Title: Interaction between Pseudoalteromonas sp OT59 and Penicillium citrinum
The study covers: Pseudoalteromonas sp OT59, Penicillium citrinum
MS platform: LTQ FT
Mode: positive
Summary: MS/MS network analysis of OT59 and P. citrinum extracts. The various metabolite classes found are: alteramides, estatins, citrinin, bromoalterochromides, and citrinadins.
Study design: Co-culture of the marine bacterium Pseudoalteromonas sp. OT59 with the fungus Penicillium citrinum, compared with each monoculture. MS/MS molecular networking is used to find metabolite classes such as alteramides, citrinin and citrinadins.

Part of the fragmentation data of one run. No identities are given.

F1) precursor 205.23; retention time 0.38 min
177.088, 100; 187.044, 54; 159.062, 52; 131.106, 48; 149.088, 40; 163.067, 31; 121.083, 23; 135.045, 19; 106.907, 16; 90.982, 16; 119.056, 13; 188.078, 12; 162.065, 12; 190.110, 10; 104.965, 9; 144.979, 8; 93.023, 8; 172.007, 8; 161.105, 7; 132.935, 6; 129.078, 5; 175.141, 5; 144.067, 5; 109.045, 5; 116.996, 4; 137.056, 4; 191.095, 4; 141.125, 4; 192.219, 4; 160.185, 3; 115.948, 3; 176.016, 3; 128.035, 3; 143.100, 2

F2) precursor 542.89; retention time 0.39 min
499.311, 100; 483.332, 51; 516.744, 51; 524.371, 47; 525.321, 39; 426.941, 19; 486.204, 13; 485.098, 13; 484.444, 12; 424.840, 10; 498.675, 9; 515.724, 8; 514.573, 7; 505.895, 5; 523.469, 5; 311.084, 5; 455.216, 5; 482.474, 4; 507.074, 4; 500.060, 4; 426.021, 4; 447.351, 4; 423.790, 4; 422.416, 4; 395.118, 4; 312.322, 3; 462.436, 3; 471.317, 3; 513.603, 3; 317.175, 3; 528.490, 3; 468.311, 3; 457.257, 3; 526.106, 3; 522.377, 2; 414.677, 2

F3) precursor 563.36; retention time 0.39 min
293.136, 100; 431.303, 85; 544.256, 72; 545.365, 30; 526.411, 16; 446.962, 14; 519.375, 14; 432.414, 9; 505.125, 7; 518.200, 6; 506.273, 6; 444.681, 5; 504.267, 5; 527.378, 5; 236.168, 3; 524.630, 3; 542.428, 3; 548.534, 3; 536.648, 3; 324.712, 3; 516.365, 2; 503.198, 2; 530.360, 2; 553.901, 2

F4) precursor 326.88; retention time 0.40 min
186.166, 100; 309.113, 86; 308.078, 74; 283.139, 66; 269.088, 53; 281.064, 48; 291.167, 40; 289.938, 39; 253.077, 37; 258.984, 37; 208.974, 36; 270.133, 34; 282.189, 32; 268.320, 24; 237.116, 20; 215.149, 19; 288.032, 19; 298.211, 18; 227.122, 18; 210.061, 18; 280.089, 18; 294.035, 17; 233.224, 17; 211.016, 15; 252.116, 14; 299.269, 12; 266.154, 11; 284.293, 11; 271.164, 10; 228.124, 10; 251.174, 10; 311.347, 10; 184.183, 9; 239.156, 9; 206.949, 8; 199.008, 8

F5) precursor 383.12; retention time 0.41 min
347.049, 100; 345.030, 50; 256.837, 25; 325.300, 21; 266.926, 9; 351.120, 8; 295.171, 8; 335.296, 7; 314.888, 6; 365.145, 6; 346.244, 6; 254.905, 5; 311.203, 5; 264.884, 5; 364.421, 4; 323.245, 3; 350.432, 2; 301.195, 2

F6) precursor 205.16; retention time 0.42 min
177.060, 100; 148.997, 59; 187.007, 59; 159.088, 52; 130.972, 51; 135.056, 27; 163.084, 24; 119.077, 18; 121.087, 14; 107.064, 14; 90.933, 13; 172.018, 10; 105.004, 10; 162.117, 9; 188.107, 9; 144.920, 7; 129.055, 6; 92.928, 5; 137.028, 5; 144.067, 4; 175.880, 4; 156.971, 4; 173.141, 4; 168.889, 4; 140.938, 4; 116.927, 3; 142.964, 3; 128.035, 3; 114.960, 3; 95.066, 3; 174.955, 2; 160.160, 2; 203.224, 2; 160.952, 2; 133.008, 2

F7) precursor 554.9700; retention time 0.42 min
536.338, 100; 523.472, 38; 537.387, 30; 518.231, 29; 494.462, 28; 436.660, 20; 505.417, 20; 497.198, 16; 496.371, 15; 519.058, 12; 438.420, 12; 493.744, 10; 516.819, 10; 510.577, 9; 495.400, 8; 437.442, 8; 308.078, 7; 486.295, 7; 511.579, 7; 509.703, 6; 532.066, 6; 524.463, 5; 455.902, 5; 439.444, 5; 428.941, 5; 546.611, 5; 526.270, 4; 535.092, 4; 434.965, 4; 507.812, 4; 340.314, 4; 481.249, 4; 483.314, 3; 506.358, 3; 425.150, 3; 519.877, 3

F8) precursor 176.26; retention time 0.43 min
148.088, 100; 134.015, 51; 158.023, 50; 130.128, 30; 149.036, 14; 147.110, 12; 132.991, 11; 161.140, 8; 159.090, 4; 134.996, 3; 96.907, 3; 92.984, 2; 144.019, 2

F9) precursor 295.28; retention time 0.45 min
251.066, 100; 238.128, 80; 237.041, 40; 277.126, 8; 207.125, 7; 225.037, 5; 239.162, 5; 236.056, 5; 135.985, 3; 140.929, 2

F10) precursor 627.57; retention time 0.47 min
595.400, 100; 577.414, 72; 450.305, 65; 596.482, 23; 449.282, 23; 578.396, 15; 432.364, 15; 451.319, 12; 431.455, 7; 608.459, 7; 576.679, 6; 511.465, 5; 433.316, 4; 569.222, 3; 510.600, 3; 609.405, 3

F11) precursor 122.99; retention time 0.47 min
94.901, 100; 81.054, 26; 104.930, 21; 56.906, 7; 79.048, 6; 114.100, 4; 105.900, 3; 93.059, 3; 109.000, 3

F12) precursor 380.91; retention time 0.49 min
362.169, 100; 254.869, 23; 344.977, 20; 323.110, 14; 363.204, 13; 335.262, 11; 264.998, 10; 344.208, 9; 342.278, 8; 348.228, 8; 306.115, 8; 322.220, 8; 352.391, 8; 321.036, 6; 343.185, 5; 320.249, 5; 263.138, 4; 295.105, 4; 264.056, 4; 316.169, 3; 349.190, 3; 307.139, 3; 286.207, 3; 308.143, 3; 312.956, 3; 351.137, 3; 268.112, 3; 337.260, 3; 178.140, 2; 312.186, 2; 365.210, 2; 270.114, 2; 166.120, 2; 190.211, 2; 305.350, 2; 266.193, 2

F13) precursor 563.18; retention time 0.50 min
293.179, 100; 544.312, 73; 431.264, 70; 519.305, 37; 545.286, 22; 506.214, 19; 526.239, 14; 432.273, 9; 548.262, 9; 527.213, 9; 518.202, 6; 505.186, 5; 447.263, 5; 504.430, 5; 533.405, 4; 531.352, 3; 530.448, 3; 536.831, 3; 501.187, 2; 532.773, 2; 535.788, 2; 516.476, 2; 403.430, 2

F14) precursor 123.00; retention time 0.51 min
95.005, 100; 81.064, 30; 104.967, 12; 108.073, 7; 78.949, 6; 56.989, 5; 95.994, 5; 91.059, 2; 106.014, 2

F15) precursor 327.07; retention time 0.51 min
309.171, 100; 291.092, 85; 250.968, 66; 259.016, 50; 208.844, 48; 199.150, 40; 283.108, 38; 186.168, 38; 281.135, 36; 308.357, 34; 269.103, 31; 253.145, 29; 211.066, 28; 289.175, 23; 270.051, 17; 237.164, 17; 282.234, 15; 206.891, 14; 266.108, 13; 280.219, 13; 271.075, 13; 268.268, 12; 267.204, 12; 233.002, 10; 310.082, 9; 284.136, 8; 295.137, 8; 153.049, 8; 175.046, 8; 245.164, 7; 215.128, 7; 287.998, 6; 299.104, 6; 265.290, 6; 318.061, 6; 296.321, 6

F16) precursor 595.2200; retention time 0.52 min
449.279, 100; 450.399, 59; 564.569, 52; 467.272, 52; 468.322, 46; 431.426, 31; 536.471, 23; 558.299, 21; 577.477, 21; 477.117, 18; 559.120, 17; 478.957, 15; 537.271, 12; 576.311, 12; 551.302, 12; 567.615, 10; 463.513, 10; 535.455, 9; 563.755, 9; 534.647, 9; 557.097, 8; 550.280, 8; 433.457, 7; 566.516, 6; 422.426, 6; 312.915, 6; 415.403, 6; 565.427, 6; 538.352, 5; 309.291, 5; 478.068, 5; 421.068, 5; 307.361, 5; 525.306, 4; 526.678, 4; 474.777, 4

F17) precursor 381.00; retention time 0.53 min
345.047, 100; 362.173, 16; 254.839, 14; 264.934, 8; 363.198, 7; 323.158, 6; 349.028, 5; 290.258, 5; 313.071, 3; 348.371, 3; 335.318, 3; 205.165, 2; 260.840, 2; 321.370, 2

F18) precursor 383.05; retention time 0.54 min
347.001, 100; 345.022, 56; 325.075, 28; 256.944, 26; 346.152, 21; 266.910, 10; 295.223, 10; 350.980, 10; 264.820, 9; 254.861, 8; 335.207, 7; 315.062, 5; 323.121, 5; 365.136, 5; 301.207, 4; 350.167, 4; 311.238, 4; 364.213, 4; 307.111, 2; 233.046, 2; 313.284, 2

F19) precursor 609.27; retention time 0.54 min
492.875, 100; 490.729, 71; 549.051, 58; 550.632, 54; 590.236, 43; 578.437, 38; 463.384, 34; 572.702, 33; 591.573, 29; 551.440, 27; 421.341, 20; 579.429, 19; 560.573, 15; 570.405, 15; 564.267, 13; 563.365, 12; 375.065, 12; 433.476, 11; 488.708, 10; 562.513, 10; 590.940, 10; 372.821, 7; 565.293, 7; 588.052, 7; 529.454, 7; 438.425, 6; 385.361, 6; 432.863, 6; 495.462, 6; 462.399, 6; 573.525, 5; 437.419, 5; 257.055, 5; 382.376, 5; 508.411, 5; 325.056, 4

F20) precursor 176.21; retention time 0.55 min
147.990, 100; 158.004, 64; 134.031, 48; 130.042, 37; 161.062, 16; 131.175, 8; 101.956, 4; 107.065, 3; 119.048, 2; 91.013, 2

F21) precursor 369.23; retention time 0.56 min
333.327, 100; 310.915, 17; 308.924, 11; 281.235, 11; 337.251, 8; 351.170, 6; 336.360, 6; 298.673, 4; 331.097, 3; 253.078, 3; 338.420, 2

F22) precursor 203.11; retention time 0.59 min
157.009, 100; 185.050, 54; 175.037, 19; 147.055, 12; 119.122, 6; 160.100, 5; 185.978, 5; 188.160, 4; 161.067, 3; 176.068, 3; 134.980, 2; 159.165, 2; 171.157, 2; 142.974, 2; 106.968, 2

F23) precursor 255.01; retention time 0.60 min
196.905, 100; 237.092, 11; 195.111, 6; 80.873, 6; 138.913, 5; 233.282, 4; 194.164, 3; 218.942, 2

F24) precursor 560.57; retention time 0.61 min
542.353, 100; 543.334, 28; 515.298, 13; 516.307, 8; 532.565, 6; 514.569, 2; 524.404, 2

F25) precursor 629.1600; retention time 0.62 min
510.418, 100; 597.530, 38; 560.427, 32; 579.359, 27; 511.531, 23; 512.520, 13; 570.329, 12; 610.489, 11; 452.429, 10; 451.402, 10; 592.360, 10; 571.314, 6; 596.550, 6; 450.415, 6; 569.218, 4; 568.195, 4; 593.256, 4; 565.411, 3; 434.473, 3; 590.239, 3; 577.539, 3; 448.505, 3; 466.501, 3; 598.444, 3; 502.908, 2; 582.475, 2; 432.468, 2; 500.727, 2; 497.418, 2; 611.566, 2; 461.401, 2; 556.605, 2; 584.602, 2

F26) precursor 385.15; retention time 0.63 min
355.800, 100; 353.290, 78; 335.321, 58; 325.210, 51; 349.087, 43; 326.321, 38; 347.112, 37; 367.171, 36; 366.245, 33; 256.759, 32; 327.145, 28; 258.919, 27; 287.097, 27; 348.197, 25; 267.025, 24; 336.286, 22; 317.052, 19; 296.196, 18; 312.300, 17; 340.226, 16; 352.180, 15; 313.185, 12; 357.314, 10; 328.246, 10; 324.370, 9; 354.186, 9; 237.159, 9; 370.418, 9; 268.855, 9; 369.198, 8; 343.342, 8; 341.165, 8; 339.182, 8; 271.781, 8; 329.245, 7; 207.122, 6

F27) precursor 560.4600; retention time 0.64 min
542.250, 100; 515.258, 22; 543.364, 21; 532.558, 9; 516.276, 8; 524.362, 2

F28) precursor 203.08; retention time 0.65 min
156.990, 100; 185.095, 56; 174.996, 26; 147.032, 7; 188.073, 5; 143.032, 5; 186.115, 5; 119.032, 4; 173.216, 3; 88.041, 3; 161.105, 2; 134.997, 2; 160.087, 2

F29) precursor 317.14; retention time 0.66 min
198.826, 100; 258.952, 53; 200.793, 52; 299.223, 35; 285.228, 31; 302.296, 30; 280.982, 29; 271.205, 23; 273.051, 22; 256.929, 20; 196.787, 16; 204.156, 11; 290.963, 10; 106.105, 10; 279.035, 8; 205.177, 7; 286.270, 7; 274.102, 6; 249.211, 5; 288.344, 5; 289.131, 5; 147.186, 5; 260.182, 5; 275.087, 4; 261.171, 4; 243.037, 4; 279.996, 4; 287.186, 4; 270.256, 4; 233.219, 3; 246.225, 3; 272.236, 3; 195.009, 3; 229.152, 3; 255.242, 3; 300.236, 2

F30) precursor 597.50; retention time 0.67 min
565.317, 100; 449.210, 23; 566.400, 21; 434.370, 17; 548.488, 14; 547.413, 14; 579.300, 13; 561.367, 13; 416.474, 12; 451.288, 10; 553.385, 10; 431.368, 9; 480.822, 9; 478.923, 7; 538.457, 6; 537.245, 6; 578.492, 6; 539.199, 5; 433.392, 5; 552.696, 4; 580.317, 4; 317.137, 3; 560.668, 3; 571.992, 2; 540.017, 2; 509.371, 2; 331.082, 2; 469.313, 2; 543.535, 2; 527.061, 2

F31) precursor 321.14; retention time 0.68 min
285.106, 100; 252.990, 91; 303.122, 45; 302.248, 39; 305.707, 38; 203.048, 35; 296.753, 33; 205.005, 23; 227.198, 17; 146.090, 14; 198.872, 14; 275.273, 12; 261.127, 11; 243.069, 11; 283.028, 10; 263.146, 9; 277.089, 6; 201.025, 6; 259.157, 5; 270.954, 5; 240.905, 5; 247.136, 5; 293.260, 4; 209.116, 4; 288.996, 4; 301.243, 4; 291.360, 4; 170.993, 3; 304.131, 3; 260.149, 3; 217.090, 3; 257.064, 3; 288.207, 2; 175.090, 2; 191.094, 2; 242.130, 2

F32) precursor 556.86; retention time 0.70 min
440.694, 100; 539.274, 100; 538.256, 92; 512.315, 62; 498.329, 58; 520.271, 58; 499.165, 58; 309.232, 43; 500.227, 37; 438.897, 33; 436.886, 32; 496.223, 30; 510.457, 29; 513.237, 29; 430.679, 24; 438.159, 20; 547.067, 20; 293.151, 19; 521.446, 19; 487.531, 17; 517.779, 16; 540.113, 16; 515.345, 15; 495.139, 14; 525.574, 14; 467.296, 13; 443.486, 12; 497.295, 12; 518.675, 12; 476.452, 11; 485.885, 11; 376.381, 11; 524.216, 11; 420.312, 11; 482.397, 11; 541.076, 11

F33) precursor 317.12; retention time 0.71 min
198.883, 100; 258.975, 60; 200.967, 49; 285.219, 47; 299.300, 42; 281.094, 38; 302.250, 36; 256.858, 29; 273.159, 28; 271.272, 27; 205.221, 18; 196.886, 16; 204.047, 13; 278.983, 12; 291.045, 10; 274.125, 10; 286.261, 9; 105.951, 8; 248.978, 6; 261.223, 5; 287.092, 5; 243.273, 4; 289.275, 4; 257.926, 4; 137.081, 4; 233.223, 4; 275.016, 4; 147.087, 3; 245.215, 3; 315.195, 3; 251.171, 3; 241.036, 3; 221.134, 3; 266.790, 3; 295.133, 3; 269.240, 2

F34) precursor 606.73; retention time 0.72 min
588.359, 100; 488.578, 77; 549.003, 77; 548.309, 56; 562.377, 48; 568.347, 37; 589.485, 30; 374.972, 27; 546.130, 25; 546.959, 20; 570.208, 19; 519.325, 18; 550.214, 17; 372.729, 17; 574.453, 15; 569.457, 14; 256.904, 13; 436.435, 10; 424.493, 10; 451.120, 10; 586.125, 9; 327.116, 9; 335.352, 9; 493.369, 9; 465.352, 9; 453.087, 9; 425.447, 9; 458.313, 9; 561.677, 9; 309.202, 8; 563.494, 8; 337.300, 8; 532.575, 7; 325.294, 7; 551.213, 7; 428.489, 7

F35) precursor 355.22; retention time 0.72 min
267.078, 100; 284.915, 50; 319.189, 46; 311.132, 39; 294.931, 22; 309.216, 22; 337.173, 22; 296.803, 15; 298.122, 15; 327.271, 15; 339.109, 7; 325.322, 6; 268.872, 5; 317.037, 4; 299.207, 3; 323.169, 2; 236.929, 2; 346.158, 2

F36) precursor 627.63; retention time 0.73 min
595.423, 100; 577.484, 73; 450.378, 68; 596.440, 24; 449.383, 22; 578.546, 17; 432.364, 17; 451.381, 12; 511.249, 8; 576.766, 8; 608.423, 6; 431.346, 5; 569.263, 4; 609.470, 3; 433.488, 3; 591.340, 3; 499.486, 2

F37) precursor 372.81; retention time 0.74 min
256.889, 100; 336.282, 48; 254.867, 46; 334.258, 35; 314.933, 15; 356.215, 15; 355.318, 12; 354.191, 8; 316.128, 7; 312.796, 4; 116.003, 4; 340.137, 3; 317.129, 3; 305.194, 3; 345.331, 3; 337.163, 2; 328.226, 2; 329.280, 2

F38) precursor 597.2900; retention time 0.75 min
565.389, 100; 560.306, 27; 566.424, 22; 547.412, 17; 449.317, 15; 434.416, 15; 578.289, 12; 548.495, 11; 561.380, 11; 537.188, 10; 431.328, 7; 579.146, 7; 416.397, 7; 564.346, 5; 433.379, 5; 577.680, 5; 538.442, 5; 480.735, 5; 478.707, 3; 451.398, 3; 559.368, 3; 539.374, 3; 429.326, 3; 516.327, 2; 415.234, 2; 450.515, 2; 552.509, 2; 553.345, 2

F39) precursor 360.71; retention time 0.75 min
300.136, 100; 243.114, 46; 244.859, 27; 322.271, 25; 343.218, 24; 302.924, 18; 342.206, 12; 211.971, 11; 292.682, 10; 329.189, 10; 302.098, 9; 325.162, 9; 324.258, 9; 304.046, 7; 189.144, 7; 301.039, 7; 317.245, 7; 328.281, 6; 305.215, 5; 315.108, 5; 287.085, 4; 290.255, 4; 271.120, 3; 242.292, 3; 261.240, 3; 285.199, 3; 286.163, 3; 283.216, 3; 314.206, 3; 197.018, 3; 351.063, 3; 280.274, 3; 321.326, 3; 345.251, 3; 323.184, 3; 279.217, 3

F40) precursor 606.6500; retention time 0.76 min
490.734, 100; 488.577, 64; 588.368, 63; 549.025, 56; 570.322, 21; 568.246, 19; 519.365, 17; 587.639, 16; 546.168, 15; 374.970, 15; 547.294, 14; 562.446, 14; 589.321, 13; 548.125, 11; 550.414, 10; 574.358, 10; 372.996, 10; 563.429, 9; 576.105, 9; 326.183, 8; 569.334, 8; 561.299, 8; 578.109, 7; 453.488, 7; 394.472, 6; 336.182, 6; 322.310, 6; 566.548, 6; 256.942, 6; 493.163, 6; 325.006, 5; 381.745, 5; 425.269, 5; 435.314, 5; 485.878, 5; 534.211, 5
